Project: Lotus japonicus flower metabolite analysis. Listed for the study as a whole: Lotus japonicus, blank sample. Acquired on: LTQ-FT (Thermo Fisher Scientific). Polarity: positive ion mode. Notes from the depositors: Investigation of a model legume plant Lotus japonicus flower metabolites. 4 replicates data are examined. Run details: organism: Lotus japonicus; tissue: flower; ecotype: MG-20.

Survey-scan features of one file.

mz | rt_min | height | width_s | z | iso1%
584.160 | 24.58 | 6.3e3 | 8 | - | -
279.151 | 24.59 | 5.2e3 | 4 | - | -
1190.326 | 24.59 | 4.4e3 | 2 | - | -
363.140 | 24.61 | 4.0e4 | 12 | - | -
285.209 | 24.64 | 2.5e4 | 2 | - | -
346.132 | 24.66 | 1.8e4 | 3 | - | -
253.221 | 24.67 | 1.0e4 | 11 | - | -
348.166 | 24.67 | 1.6e4 | 6 | - | -
577.156 | 24.67 | 9.0e3 | 14 | - | -
615.183 | 24.68 | 6.5e3 | 11 | - | -
278.144 | 24.70 | 5.2e4 | 2 | - | -
282.096 | 24.70 | 1.5e4 | 2 | - | -
313.161 | 24.70 | 6.6e3 | 5 | - | -
596.170 | 24.70 | 5.4e4 | 54 | - | -
617.149 | 24.70 | 2.5e4 | 45 | - | -
322.295 | 24.70 | 9.8e3 | 16 | - | -
306.174 | 24.70 | 6.5e3 | 6 | - | -
884.214 | 24.74 | 1.4e4 | 16 | - | -
410.091 | 24.75 | 2.0e4 | 9 | - | -
883.211 | 24.76 | 2.9e4 | 15 | - | -
207.159 | 24.77 | 5.5e4 | 4 | - | -
375.092 | 24.78 | 2.0e4 | 10 | - | -
318.118 | 24.78 | 1.1e4 | 6 | - | -
900.235 | 24.78 | 5.2e3 | 5 | - | -
280.247 | 24.79 | 2.6e4 | 3 | - | -
253.221 | 24.80 | 1.6e4 | 2 | - | -
346.150 | 24.80 | 3.9e4 | 10 | - | -
789.211 | 24.80 | 1.9e4 | 8 | - | -
349.160 | 24.80 | 6.2e3 | 3 | - | -
284.111 | 24.80 | 5.1e3 | 3 | - | -
261.115 | 24.81 | 3.8e4 | 2 | - | -
250.209 | 24.82 | 8.3e3 | 24 | - | -
885.220 | 24.82 | 4.1e3 | 5 | - | -
351.106 | 24.83 | 1.0e4 | 4 | - | -
266.228 | 24.84 | 6.7e3 | 3 | - | -
294.259 | 24.88 | 1.5e4 | 13 | - | -
253.221 | 24.92 | 1.6e4 | 2 | - | -
332.098 | 24.92 | 1.8e4 | 11 | - | -
825.211 | 24.92 | 1.2e4 | 5 | - | -
277.135 | 24.92 | 9.4e3 | 4 | - | -
